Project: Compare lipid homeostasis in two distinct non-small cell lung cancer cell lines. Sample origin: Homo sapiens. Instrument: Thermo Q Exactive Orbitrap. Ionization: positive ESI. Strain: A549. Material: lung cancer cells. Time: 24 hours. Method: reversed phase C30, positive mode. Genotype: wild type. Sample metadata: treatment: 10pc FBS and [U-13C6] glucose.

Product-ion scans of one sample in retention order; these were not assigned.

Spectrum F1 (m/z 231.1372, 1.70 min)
strong (> 10 %):
57.055 60.081 69.063 100.905 110.869 110.883

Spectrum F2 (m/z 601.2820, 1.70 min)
strong (> 10 %):
60.081 68.094 91.123 96.993 231.137 415.993

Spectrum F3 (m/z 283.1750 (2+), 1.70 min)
strong (> 10 %):
89.060 133.086
weak (≤ 10 %):
177.111

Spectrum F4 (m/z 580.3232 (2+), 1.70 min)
strong (> 10 %):
81.070 93.055 99.080 117.091 132.044 175.133 184.985 193.143 208.062 269.091 346.981 401.169 459.213 517.256

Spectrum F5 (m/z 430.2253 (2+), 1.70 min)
strong (> 10 %):
59.049 60.081 89.060 133.086
weak (≤ 10 %):
74.096 79.265 80.948 87.044 103.075 103.314 147.102 174.598 215.623

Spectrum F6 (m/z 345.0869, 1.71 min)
strong (> 10 %):
345.086
weak (≤ 10 %):
89.059 301.097

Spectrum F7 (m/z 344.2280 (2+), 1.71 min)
strong (> 10 %):
89.060 133.086 327.202
weak (≤ 10 %):
91.998 177.112

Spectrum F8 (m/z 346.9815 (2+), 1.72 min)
strong (> 10 %):
142.938 164.920 184.985
weak (≤ 10 %):
91.054 262.888 304.935

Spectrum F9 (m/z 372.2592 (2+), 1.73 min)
strong (> 10 %):
59.049 80.948 87.044 89.060 133.086 147.101 177.112
weak (≤ 10 %):
66.831 89.612 103.076 109.094 175.096 236.853 239.757

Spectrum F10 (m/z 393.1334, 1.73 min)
strong (> 10 %):
70.086 120.956 149.812 163.004 208.061 212.270 380.741
weak (≤ 10 %):
53.034 61.955 82.874

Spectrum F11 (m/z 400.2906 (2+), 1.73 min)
strong (> 10 %):
59.049 60.352 73.028 87.044 89.060 101.059 103.017 103.075 119.049 133.086 147.101 271.217 383.270
weak (≤ 10 %):
191.127

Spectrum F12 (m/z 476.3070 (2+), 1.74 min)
strong (> 10 %):
80.948 89.060 133.086 177.111 184.986 242.943
weak (≤ 10 %):
50.394 68.210 436.052 437.652 486.130 492.365

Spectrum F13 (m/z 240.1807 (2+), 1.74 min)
strong (> 10 %):
59.049 103.075 147.102
weak (≤ 10 %):
89.060 133.086 223.154

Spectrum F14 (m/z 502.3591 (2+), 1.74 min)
strong (> 10 %):
87.044 89.060 101.060 103.075 133.086 147.101 191.127 495.831 496.830
weak (≤ 10 %):
117.091 120.409 205.143 620.879 716.673

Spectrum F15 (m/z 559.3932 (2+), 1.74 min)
strong (> 10 %):
87.044 89.060 101.060 103.075 133.086 147.101 177.112 191.127
weak (≤ 10 %):
87.080 121.203 129.091 205.431 375.744 588.452

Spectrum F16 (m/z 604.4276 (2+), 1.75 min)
strong (> 10 %):
87.044 89.060 101.060 103.075 117.091 133.086 147.101 177.112
weak (≤ 10 %):
115.075 129.090 168.094 191.127 205.143 217.318

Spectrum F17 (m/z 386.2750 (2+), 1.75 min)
strong (> 10 %):
59.049 87.044 89.060 103.075 133.086 147.101 177.111
weak (≤ 10 %):
91.998 101.060 103.263 131.070 191.127 203.008 301.744

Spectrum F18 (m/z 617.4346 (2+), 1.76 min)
strong (> 10 %):
59.049 73.028 87.044 89.060 101.060 101.096 103.075 133.086 147.102
weak (≤ 10 %):
55.054 57.070 87.080 145.122 177.112

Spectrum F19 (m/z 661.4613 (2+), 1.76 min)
strong (> 10 %):
57.070 59.049 73.028 87.044 89.060 101.060 103.075 133.086 147.102 177.112
weak (≤ 10 %):
90.063 101.096 129.091 191.128

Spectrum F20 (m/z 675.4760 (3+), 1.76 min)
strong (> 10 %):
145.122 147.101 159.138 177.112 191.128 203.164 205.144 235.156 279.179 301.985 382.633 532.296 744.742 1626.227

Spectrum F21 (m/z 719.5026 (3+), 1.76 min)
strong (> 10 %):
159.138 161.116 173.117 174.009 177.112 191.128 203.165 235.154 500.082 738.119 1917.539 2146.187

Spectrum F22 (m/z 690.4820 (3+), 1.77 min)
strong (> 10 %):
145.086 145.122 147.101 159.138 177.112 191.128 205.143 235.154 336.245 337.221 354.939 1324.422 1933.554 1985.605

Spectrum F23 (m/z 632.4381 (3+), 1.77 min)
strong (> 10 %):
131.106 133.086 145.122 147.102 159.138 161.117 177.112 189.148 191.128 235.155 301.120 486.801 636.574 697.068

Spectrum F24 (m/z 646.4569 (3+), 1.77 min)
strong (> 10 %):
133.086 145.122 147.102 159.138 161.117 177.111 189.148 191.128 203.164 205.144 221.138 1310.119 1367.945 1497.982

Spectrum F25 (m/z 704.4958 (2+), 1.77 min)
strong (> 10 %):
57.070 59.049 73.028 87.044 87.080 89.060 101.060 101.096 103.075 133.086 145.122 147.101 159.138 177.112

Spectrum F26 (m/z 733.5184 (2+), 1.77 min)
strong (> 10 %):
57.070 59.049 87.044 87.080 89.060 101.060 101.096 103.075 133.086 145.123 147.101 385.329
weak (≤ 10 %):
55.054 402.356

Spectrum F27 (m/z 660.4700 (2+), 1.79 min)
strong (> 10 %):
57.070 59.049 73.028 87.044 87.080 89.060 101.060 101.096 103.075 133.086 145.122 147.102
weak (≤ 10 %):
177.112 191.128

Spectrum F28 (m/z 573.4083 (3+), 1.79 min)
strong (> 10 %):
131.107 133.086 145.122 147.101 177.112 189.148 191.128 235.153 321.228 503.314 603.433 738.869 1514.615
weak (≤ 10 %):
159.137

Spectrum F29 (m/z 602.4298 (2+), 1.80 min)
strong (> 10 %):
57.070 59.049 73.028 87.044 87.081 89.060 101.060 101.096 103.075 133.086 145.122 147.101
weak (≤ 10 %):
159.138 177.112

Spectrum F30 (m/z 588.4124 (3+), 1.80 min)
strong (> 10 %):
133.086 145.122 147.101 159.138 177.112 191.128 203.163 205.143 604.052 610.274 745.956 794.987 1288.638 1307.338

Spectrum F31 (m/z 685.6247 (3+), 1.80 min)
strong (> 10 %):
384.325 386.341 401.352 403.368 667.615
weak (≤ 10 %):
147.101 177.111 191.128 355.298 1295.255

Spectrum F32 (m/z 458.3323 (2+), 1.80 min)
strong (> 10 %):
59.049 87.044 89.060 101.060 103.076 115.075 117.091 127.075 133.086 147.102
weak (≤ 10 %):
73.029 175.096 215.318 272.325

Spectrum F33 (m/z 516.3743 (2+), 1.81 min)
strong (> 10 %):
87.044 89.060 101.060 103.075 117.091 133.086 145.122 147.102 205.143
weak (≤ 10 %):
85.065 87.080 115.075 161.117 259.022

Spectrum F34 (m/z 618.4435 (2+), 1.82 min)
strong (> 10 %):
57.070 59.049 73.028 87.044 89.060 101.059 101.096 103.075 133.086 183.102 201.112
weak (≤ 10 %):
73.065 87.080 388.745

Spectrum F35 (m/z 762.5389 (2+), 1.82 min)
strong (> 10 %):
133.086 145.122 147.102 159.138 177.112 189.149 191.128 384.323 399.013 401.353 626.809 663.577 681.585 1478.676

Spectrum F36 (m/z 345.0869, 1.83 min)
strong (> 10 %):
345.087
weak (≤ 10 %):
57.082 65.895 76.099 79.115 89.060 113.071 129.843 138.057 187.857 317.181

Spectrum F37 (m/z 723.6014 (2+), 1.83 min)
strong (> 10 %):
59.049 89.060 723.599
weak (≤ 10 %):
79.614 82.730 103.075 129.090 133.086 147.835 159.138 259.476 294.459 527.430 535.030

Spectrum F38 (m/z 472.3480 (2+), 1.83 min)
strong (> 10 %):
73.028 87.044 87.080 89.060 101.060 101.096 103.075 115.075 133.086 145.122 147.101 161.117 344.675 803.167

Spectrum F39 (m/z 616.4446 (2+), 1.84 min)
strong (> 10 %):
57.070 59.049 73.028 87.044 87.081 89.060 101.060 101.096 103.075 133.086 145.122 147.102
weak (≤ 10 %):
208.463 540.240

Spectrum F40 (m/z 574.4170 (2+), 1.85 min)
strong (> 10 %):
81.293 87.044 89.060 101.059 101.096 103.075 131.106 133.085 145.122 147.101 159.138 242.028 925.532 1090.241

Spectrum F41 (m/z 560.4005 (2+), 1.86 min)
strong (> 10 %):
59.049 73.028 87.044 89.059 101.059 103.075 123.346 133.086 145.122 147.101 198.893 272.703 354.892 483.842

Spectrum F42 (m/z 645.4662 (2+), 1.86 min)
strong (> 10 %):
57.070 59.049 89.060 101.060 101.096 103.075 133.086 143.971 147.101 159.138 240.138 423.596
weak (≤ 10 %):
75.353 94.539

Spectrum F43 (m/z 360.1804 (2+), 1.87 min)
strong (> 10 %):
51.157 71.910 91.992 117.777 144.685 174.833 175.391 271.951

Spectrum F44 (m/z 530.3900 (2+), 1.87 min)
strong (> 10 %):
87.044 89.060 101.060 101.096 103.075 117.091 133.086 145.123 154.930 159.137 198.306 303.314 362.947 411.936

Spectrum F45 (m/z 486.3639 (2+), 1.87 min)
strong (> 10 %):
87.044 89.060 101.060 101.096 103.075 103.155 111.091 115.075 117.091 133.086 145.122 147.101 159.138 272.501

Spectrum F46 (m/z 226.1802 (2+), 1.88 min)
strong (> 10 %):
69.070 81.070 83.085 95.086 97.101 107.086 121.101 163.148 173.133 180.175 181.158 198.185 226.180
weak (≤ 10 %):
93.070

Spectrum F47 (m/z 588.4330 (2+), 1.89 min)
strong (> 10 %):
87.044 89.060 101.060 101.096 103.075 117.091 133.086 145.122 147.102 152.474 159.138 604.609 725.266 1169.797

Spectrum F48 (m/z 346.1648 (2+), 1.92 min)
strong (> 10 %):
54.472 58.065 62.941 91.054 91.992 121.269 137.775 144.749 149.060 157.948 211.205 244.235 247.400 254.247

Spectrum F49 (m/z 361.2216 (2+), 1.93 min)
strong (> 10 %):
129.018 185.081
weak (≤ 10 %):
157.013 361.218

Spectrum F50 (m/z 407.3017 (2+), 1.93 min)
strong (> 10 %):
376.259

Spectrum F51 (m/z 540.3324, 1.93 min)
strong (> 10 %):
91.997 123.031 170.189 199.927 528.599

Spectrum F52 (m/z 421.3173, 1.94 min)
strong (> 10 %):
376.259

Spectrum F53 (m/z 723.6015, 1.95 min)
strong (> 10 %):
723.602
weak (≤ 10 %):
102.950 144.102 698.058

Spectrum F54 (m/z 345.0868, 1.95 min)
strong (> 10 %):
345.087
weak (≤ 10 %):
168.550 241.161

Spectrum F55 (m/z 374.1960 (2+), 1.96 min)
strong (> 10 %):
60.081
weak (≤ 10 %):
78.830 88.719 91.054 170.937 282.280 336.949 338.041 370.924

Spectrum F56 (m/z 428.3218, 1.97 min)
strong (> 10 %):
57.070 59.049 87.044 89.060 89.082 101.060 101.096 115.076 145.150 379.114

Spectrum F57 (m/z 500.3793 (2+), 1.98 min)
strong (> 10 %):
89.060 101.060 103.075 133.086 145.122 147.102 159.138 177.112 272.559 409.616 417.354 440.598 485.109 810.278

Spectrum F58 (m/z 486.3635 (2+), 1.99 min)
strong (> 10 %):
85.430 89.059 101.060 103.075 111.092 115.075 143.313 145.122 149.549 210.183 357.796 531.014 740.523 805.705

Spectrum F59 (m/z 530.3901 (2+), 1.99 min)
strong (> 10 %):
87.044 89.059 101.060 103.075 133.086 143.529 297.447 325.255 350.433 372.555 418.866 444.495 835.945 1030.534

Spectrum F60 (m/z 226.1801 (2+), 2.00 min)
strong (> 10 %):
67.054 81.070 83.086 95.085 97.101 102.403 107.085 114.090 163.148 179.029 180.174 181.158 198.185 226.180

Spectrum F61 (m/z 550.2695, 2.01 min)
strong (> 10 %):
57.070 59.049 89.059 142.033 163.165 174.891 393.085 449.148

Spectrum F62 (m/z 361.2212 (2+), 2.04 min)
strong (> 10 %):
129.018 157.013 185.080
weak (≤ 10 %):
57.070 139.002

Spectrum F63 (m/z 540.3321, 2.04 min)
strong (> 10 %):
75.068 128.902 385.973 386.194

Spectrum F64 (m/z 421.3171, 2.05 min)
strong (> 10 %):
376.259

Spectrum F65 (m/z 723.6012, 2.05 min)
strong (> 10 %):
59.049 89.060 91.992 144.051 723.600

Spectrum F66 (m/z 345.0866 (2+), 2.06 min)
strong (> 10 %):
345.086
weak (≤ 10 %):
50.552 77.351 219.496 355.928

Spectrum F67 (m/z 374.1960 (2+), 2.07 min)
strong (> 10 %):
60.081
weak (≤ 10 %):
54.002 55.736 56.517 68.216 75.304 89.447 91.054 129.954 185.601 227.634 243.018 251.423 327.383

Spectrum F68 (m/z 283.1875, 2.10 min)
strong (> 10 %):
165.088 167.104 181.119
weak (≤ 10 %):
59.412 79.374 82.455 238.472

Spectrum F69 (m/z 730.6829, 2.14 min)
strong (> 10 %):
105.070 244.111 272.951 356.203 384.325 386.340 396.075 401.353 403.368 607.530
weak (≤ 10 %):
113.007

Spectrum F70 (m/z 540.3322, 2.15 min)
strong (> 10 %):
57.051 79.927 103.006 113.891 215.006 326.287 356.247 481.205

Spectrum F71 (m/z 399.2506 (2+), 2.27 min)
strong (> 10 %):
55.054 57.070 101.096 163.073 177.088 179.104 193.120 199.073 237.145 253.174
weak (≤ 10 %):
83.086 98.984 169.143 341.229

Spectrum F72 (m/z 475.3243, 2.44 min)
strong (> 10 %):
177.088 193.119 281.172 385.253
weak (≤ 10 %):
221.114

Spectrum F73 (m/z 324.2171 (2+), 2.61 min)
strong (> 10 %):
64.657 71.808 76.273 86.064 102.192 102.926 104.596 121.052 149.023 161.617 169.096 257.951 279.996 281.271

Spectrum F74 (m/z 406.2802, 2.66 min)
strong (> 10 %):
50.126 56.114 67.196 70.273 80.635 87.245 129.018 185.081 272.705

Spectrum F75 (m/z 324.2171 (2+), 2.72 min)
strong (> 10 %):
65.322 74.815 77.489 79.978 149.023 261.730

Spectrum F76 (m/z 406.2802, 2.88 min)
strong (> 10 %):
51.968 88.959 185.081 222.746

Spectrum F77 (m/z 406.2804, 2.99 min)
strong (> 10 %):
88.971 121.094 129.018 164.875 185.080 188.104 347.753

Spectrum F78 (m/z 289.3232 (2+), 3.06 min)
strong (> 10 %):
50.300 56.050 60.705 71.101 75.897 77.231 90.976 92.903 109.079 115.332 132.117 259.311 271.312 289.323

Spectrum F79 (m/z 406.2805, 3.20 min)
strong (> 10 %):
66.001 129.019 185.081 190.157 401.285

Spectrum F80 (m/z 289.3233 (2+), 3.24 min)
strong (> 10 %):
90.977 271.313 289.323
weak (≤ 10 %):
55.265 76.881 80.100 81.781 93.070 110.005 121.101 190.806 220.937 224.097 259.314

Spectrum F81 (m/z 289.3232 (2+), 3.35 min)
strong (> 10 %):
90.977 259.313 271.312 289.323
weak (≤ 10 %):
51.370 56.050 81.070 89.642 102.705 105.230 114.858 126.335 207.496

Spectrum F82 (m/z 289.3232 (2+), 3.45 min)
strong (> 10 %):
90.976 259.313 289.322
weak (≤ 10 %):
56.050 65.742 67.054 70.707 75.531 106.804 108.672 174.388 175.269 271.312 305.306

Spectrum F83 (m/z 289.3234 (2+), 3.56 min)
strong (> 10 %):
90.977 163.252 180.212 259.312 271.313 289.322
weak (≤ 10 %):
71.664 72.997 80.338 81.752 97.255 155.557 186.992 214.977

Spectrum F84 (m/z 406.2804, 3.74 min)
strong (> 10 %):
51.025 64.087 129.018 131.120 162.023 185.081

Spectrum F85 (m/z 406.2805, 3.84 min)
strong (> 10 %):
52.918 87.107 98.134 129.018 178.889 179.872 185.081

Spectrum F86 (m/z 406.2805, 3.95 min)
strong (> 10 %):
129.018 180.183 185.081 208.081 287.771 320.274 356.235

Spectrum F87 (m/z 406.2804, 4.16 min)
strong (> 10 %):
91.997 129.018 131.056 185.080

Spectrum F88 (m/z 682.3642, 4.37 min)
strong (> 10 %):
100.112 114.988 202.976 215.213 337.026 381.384 382.387 393.084 525.179 562.067 581.240 637.302 646.628 654.162

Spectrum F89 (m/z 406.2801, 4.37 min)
strong (> 10 %):
65.887 70.031 129.018 185.081

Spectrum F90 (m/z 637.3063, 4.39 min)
strong (> 10 %):
57.070 98.120 126.869 300.222 337.023 393.084 397.657 508.434 515.555 525.176 581.249 622.896 637.308

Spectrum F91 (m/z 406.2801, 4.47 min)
strong (> 10 %):
54.483 59.713 62.346 129.018 168.980 185.081
